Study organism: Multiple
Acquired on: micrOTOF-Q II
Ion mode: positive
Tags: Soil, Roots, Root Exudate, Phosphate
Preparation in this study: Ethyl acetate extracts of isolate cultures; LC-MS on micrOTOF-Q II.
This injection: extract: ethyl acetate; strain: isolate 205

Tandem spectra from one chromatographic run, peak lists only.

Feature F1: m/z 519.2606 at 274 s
315.2256|0.043 337.0985|0.035 363.1765|0.053 479.2702|1.000 480.2754|0.421
481.2521|0.059 516.2993|0.037 516.4866|0.037 517.3267|0.080 519.2621|0.985

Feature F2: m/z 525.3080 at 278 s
229.1515|0.064 275.1201|0.186 276.1219|0.038 310.9085|0.038 463.2859|0.025
481.2911|0.096 482.2859|0.065 522.3118|0.037 522.5028|0.048 522.6024|0.051
523.3644|0.042 523.5933|0.034 525.3133|1.000

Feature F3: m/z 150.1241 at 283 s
120.0740|0.030 134.0898|0.140 135.0971|0.662 136.0992|0.066 150.1225|1.000

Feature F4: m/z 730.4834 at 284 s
439.2799|0.042 589.5167|0.037 596.2910|0.065 598.3120|0.032 685.4243|0.040
686.4441|0.051 687.4411|0.039 689.4236|0.033 705.4760|0.039 713.2107|0.046
725.4725|0.036 727.4799|0.059 728.4914|0.053 730.4750|1.000

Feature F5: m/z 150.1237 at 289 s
115.0477|0.018 120.0720|0.022 134.0883|0.090 135.0977|0.683 136.0981|0.069
150.1222|1.000

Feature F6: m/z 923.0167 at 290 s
247.9375|0.121 250.9055|0.130 319.9387|0.132 321.9305|0.219 329.2399|1.000
330.2444|0.337 341.9476|0.196 433.9384|0.219 453.9482|0.185 565.9714|0.276
675.9866|0.137 677.9694|0.631 789.9869|0.759 923.0035|0.986

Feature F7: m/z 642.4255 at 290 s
248.9825|0.019 418.2407|0.017 420.2565|0.021 431.2197|0.017 471.7823|0.022
497.2883|0.028 584.3398|0.022 585.3535|0.015 601.4247|0.030 602.4313|0.028
639.3984|0.022 640.3484|0.018 640.5988|0.015 642.4223|1.000

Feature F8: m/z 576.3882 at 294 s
535.2886|0.014 536.2949|0.007 539.4415|0.005 573.4642|0.009 574.0167|0.006
576.3838|1.000

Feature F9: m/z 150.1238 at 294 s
120.0777|0.015 121.0758|0.015 132.0763|0.012 134.0887|0.089 134.9139|0.008
135.0978|0.731 136.1003|0.081 150.1228|1.000

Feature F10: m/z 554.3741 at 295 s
270.2726|0.007 551.3233|0.223 552.3297|0.111 552.5351|0.011 554.3716|1.000

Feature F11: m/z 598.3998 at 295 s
311.2940|0.114 340.3582|0.120 393.2773|0.131 532.3495|0.146 553.3192|0.107
554.3381|0.155 555.4460|0.099 558.2797|0.092 594.5195|0.092 595.3786|0.127
595.4999|0.172 596.2886|0.124 596.5941|0.442 598.3942|1.000

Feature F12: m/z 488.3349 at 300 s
445.3080|0.018 447.2828|0.058 448.2882|0.018 449.2845|0.058 450.2923|0.027
451.3036|0.016 484.2845|0.017 485.2903|0.045 485.3683|0.022 486.4016|0.030
488.3307|1.000

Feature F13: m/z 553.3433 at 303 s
311.2846|0.073 347.1718|0.087 455.2676|0.060 481.2847|0.545 482.2846|0.935
483.2861|0.150 509.2999|0.078 511.2923|1.000 512.2958|0.278 529.2966|0.044
550.5998|0.046 551.3419|0.043 551.4166|0.070 551.6370|0.063

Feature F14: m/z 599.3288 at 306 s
136.1063|0.011 137.1054|0.017 151.1293|0.012 218.0045|0.012 285.2707|0.013
340.3412|0.011 358.3299|0.011 496.3095|0.015 559.3856|0.011 560.3834|0.012
561.4163|0.011 583.3163|0.016 596.6017|0.014 599.3252|1.000

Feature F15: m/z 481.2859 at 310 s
162.9340|0.025 243.1672|0.021 244.1623|0.031 284.1854|0.037 437.2922|0.026
439.3055|0.143 440.3067|0.055 441.3110|0.141 442.3047|0.023 465.3569|0.022
478.3251|0.027 479.3473|0.067 479.7487|0.027 481.2819|1.000

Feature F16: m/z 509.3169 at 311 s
337.0955|0.040 360.8513|0.068 421.2928|0.051 451.2824|0.059 465.3104|0.203
466.3212|0.078 467.3319|0.113 468.3235|0.068 469.3352|0.058 485.3387|0.044
506.3326|0.044 506.4667|0.079 507.3319|0.099 509.3142|1.000

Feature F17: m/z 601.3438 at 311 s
328.1646|0.372 329.1706|0.133 432.2318|0.026 505.2766|0.084 506.2887|0.044
541.3299|0.027 561.3772|0.019 562.4118|0.022 563.4284|0.044 598.3738|0.023
598.9027|0.030 599.3281|0.250 599.5055|0.038 601.3423|1.000

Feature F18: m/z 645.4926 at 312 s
601.3356|0.253 602.3605|0.138 603.3144|0.062 603.4354|0.065 604.3469|0.042
604.4496|0.066 607.4733|0.059 642.3932|0.045 642.9279|0.046 645.4899|1.000

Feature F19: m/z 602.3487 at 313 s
328.1644|1.000 329.1706|0.230 330.1638|0.070 557.4587|0.070 561.3995|0.099
563.4228|0.146 564.4425|0.137 565.4348|0.089 593.0311|0.075 599.3266|0.340
599.5239|0.099 600.3414|0.191 600.5307|0.090 602.3555|0.707

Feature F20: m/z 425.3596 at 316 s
222.9058|0.017 240.9187|0.033 343.8447|0.016 423.3239|0.069 425.3554|1.000

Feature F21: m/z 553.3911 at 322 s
150.1272|0.087 216.9241|0.043 283.2617|0.051 298.3311|0.038 311.2981|0.046
369.1954|0.076 550.6274|0.607 551.3694|0.234 551.6285|0.232 553.3940|1.000

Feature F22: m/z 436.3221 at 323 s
420.2746|0.052 433.3545|0.135 436.3197|1.000

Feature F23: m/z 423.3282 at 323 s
158.9639|0.084 222.9029|0.076 240.9124|0.127 244.8942|0.067 350.1984|0.062
407.2929|0.058 421.2256|0.056 421.3420|0.084 423.3245|1.000

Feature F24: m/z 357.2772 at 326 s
240.9100|0.612 246.1831|1.000 338.3413|0.449 342.2593|0.357 343.2933|0.398
354.3633|0.286

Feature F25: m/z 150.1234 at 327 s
120.0733|0.028 121.0815|0.016 134.0906|0.124 135.0984|0.704 136.1017|0.088
150.1232|1.000

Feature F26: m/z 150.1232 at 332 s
120.0725|0.034 121.0839|0.018 122.0889|0.015 134.0896|0.128 135.0991|0.735
136.1003|0.102 150.1233|1.000

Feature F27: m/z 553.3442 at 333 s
298.3493|0.035 299.3446|0.014 311.2923|0.020 441.2168|0.152 442.2194|0.068
443.2291|0.012 497.2780|1.000 498.2808|0.354 499.2855|0.054 515.2917|0.018
550.3458|0.013 550.6279|0.777 551.3693|0.046 551.6307|0.439

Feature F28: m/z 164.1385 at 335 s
132.0612|0.038 134.0913|0.282 135.1006|0.301 136.1028|0.072 148.1136|0.036
149.1170|0.343 164.1400|1.000

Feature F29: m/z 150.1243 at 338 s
120.0733|0.024 121.0847|0.010 134.0906|0.156 135.0989|0.710 136.1018|0.089
150.1233|1.000

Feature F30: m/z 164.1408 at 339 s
121.0765|0.040 134.0891|0.121 135.0993|0.125 149.1155|0.287 162.1095|0.031
164.1385|1.000

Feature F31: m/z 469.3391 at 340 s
329.1695|0.050 427.3531|0.052 453.3866|0.043 467.3803|1.000

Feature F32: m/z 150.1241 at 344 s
120.0724|0.019 121.0795|0.018 134.0907|0.096 135.0997|0.753 136.1018|0.094
150.1246|1.000

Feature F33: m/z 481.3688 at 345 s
263.1985|0.232 264.2019|0.044 312.1721|0.030 313.1807|0.142 314.1855|0.024
315.1782|0.018 443.3264|0.011 478.4235|0.009 479.3807|0.039 481.3700|1.000

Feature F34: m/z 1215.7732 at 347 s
263.2000|0.041 313.1800|0.384 314.1871|0.059 553.3884|1.000 554.3884|0.186
555.4051|0.037 681.4628|0.032 682.4714|0.036 683.4301|0.062 684.4257|0.028
685.4241|0.022 1215.7883|0.035

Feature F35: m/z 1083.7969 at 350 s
263.2020|0.038 313.1839|1.000 314.1873|0.140 315.1852|0.060 553.3949|0.820
554.3977|0.292 555.3951|0.079 556.3931|0.017

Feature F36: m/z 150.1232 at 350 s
120.0721|0.025 121.0832|0.019 134.0909|0.155 135.0998|0.779 136.1041|0.068
138.0784|0.010 150.1251|1.000

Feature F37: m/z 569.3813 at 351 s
158.9581|0.043 226.9545|0.050 283.2650|0.060 329.1748|0.031 401.1923|0.035
527.4286|0.017 566.4373|0.034 567.4506|0.046 569.3881|1.000

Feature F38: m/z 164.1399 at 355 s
134.0873|0.117 135.0984|0.192 136.0553|0.035 136.1073|0.053 149.1151|0.299
164.1395|1.000

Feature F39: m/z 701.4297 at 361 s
158.9590|0.124 187.0650|0.230 226.9471|0.325 588.3109|0.102 589.3055|1.000
590.3018|0.510 591.3083|0.085 645.3687|0.644 646.3665|0.288 647.3617|0.083
671.3807|0.353 672.3834|0.117 699.4532|0.082 701.4238|0.176

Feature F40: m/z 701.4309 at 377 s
158.9628|0.060 226.9493|0.152 244.1432|0.030 500.4863|0.032 629.3307|0.086
645.3767|0.041 646.3629|0.051 699.3888|0.040 701.4341|1.000

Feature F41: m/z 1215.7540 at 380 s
608.4304|0.053 921.5770|0.069 937.6078|0.051 1103.6615|0.146 1104.6561|0.108
1157.6859|0.090 1158.7036|0.132 1159.7053|0.382 1160.7040|0.230 1161.7035|0.049
1199.7469|0.075 1211.7429|0.071 1213.7388|0.523 1215.7620|1.000

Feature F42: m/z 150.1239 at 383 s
120.0733|0.053 121.0815|0.012 134.0915|0.172 135.0984|0.732 136.1021|0.091
150.1225|1.000

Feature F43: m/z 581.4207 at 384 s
158.9578|0.028 263.1962|0.079 291.2304|0.056 313.1788|0.980 314.1830|0.201
315.1796|0.054 330.8840|0.032 341.2101|1.000 342.2107|0.314 343.2072|0.100
530.3687|0.029 541.3617|0.024 579.4788|0.027 581.4163|0.578

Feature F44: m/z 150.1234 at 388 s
120.0739|0.037 134.0894|0.084 135.0976|0.751 136.1002|0.043 150.1222|1.000

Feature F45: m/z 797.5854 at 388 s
150.1210|0.069 794.5994|0.021 797.5820|1.000

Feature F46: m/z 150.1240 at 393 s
120.0736|0.020 121.0807|0.007 122.0908|0.008 134.0904|0.080 135.0980|0.573
136.1017|0.048 150.1226|1.000

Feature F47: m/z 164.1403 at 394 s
134.0907|0.159 135.0990|0.307 136.1073|0.061 149.1165|0.228 150.1205|0.054
164.1419|1.000

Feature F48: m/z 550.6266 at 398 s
298.3473|0.037 467.3864|0.021 481.2654|0.047 506.3400|0.027 507.3680|0.055
508.3856|0.069 509.3737|0.069 510.3719|0.050 511.3909|0.065 513.4025|0.024
527.3778|0.019 528.3860|0.019 547.4394|0.022 550.6226|1.000

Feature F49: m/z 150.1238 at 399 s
120.0748|0.037 122.0911|0.011 134.0898|0.108 135.0981|0.625 136.1009|0.059
150.1223|1.000

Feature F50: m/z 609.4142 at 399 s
150.1252|0.017 265.9817|0.017 283.2726|0.019 400.8724|0.015 402.8659|0.016
441.2226|0.035 479.2635|0.048 480.2583|0.021 565.4314|0.012 567.4630|0.018
600.3840|0.015 607.4635|0.017 607.7064|0.010 609.4124|1.000

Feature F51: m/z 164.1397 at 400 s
134.0995|0.069 135.1006|0.234 148.1089|0.055 149.1137|0.165 162.1289|0.029
164.1410|1.000

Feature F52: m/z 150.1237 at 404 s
118.0653|0.008 120.0740|0.033 134.0899|0.088 135.0968|0.617 136.1015|0.056
150.1221|1.000

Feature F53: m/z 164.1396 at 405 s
134.0891|0.086 135.1013|0.092 147.0818|0.069 148.1130|0.079 149.1186|0.130
150.1125|0.076 162.1026|0.044 164.1394|1.000

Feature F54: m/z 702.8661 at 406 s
158.9526|0.089 226.9494|0.176 589.3036|0.048 645.3619|1.000 646.3628|0.330
647.3713|0.191 674.7896|0.039 699.3384|0.056 701.1051|0.052

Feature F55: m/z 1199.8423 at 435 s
537.3915|1.000 538.3940|0.369 539.3922|0.065 540.4025|0.016 685.4313|0.539
686.4355|0.186 687.4346|0.062

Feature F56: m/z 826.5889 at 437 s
149.1142|0.032 161.1032|0.155 162.1130|0.022 164.0515|0.012 164.1393|1.000
165.1417|0.110 226.9547|0.015 596.9039|0.014 685.4460|0.038 686.4376|0.066
687.4349|0.052 748.0661|0.018 823.1972|0.012 823.7604|0.014

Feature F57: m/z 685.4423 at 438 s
685.4407|1.000

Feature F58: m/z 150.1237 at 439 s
120.0704|0.028 121.0804|0.010 122.0877|0.016 134.0916|0.124 135.0985|0.660
136.1030|0.080 150.1226|1.000

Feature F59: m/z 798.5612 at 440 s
121.0841|0.045 136.1063|1.000 137.1087|0.048 226.9567|0.031 686.4189|0.032
795.5673|0.180 796.5730|0.153

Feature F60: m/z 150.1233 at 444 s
120.0759|0.032 121.0832|0.019 122.0758|0.007 134.0907|0.107 135.0996|0.701
136.1020|0.063 150.1237|1.000
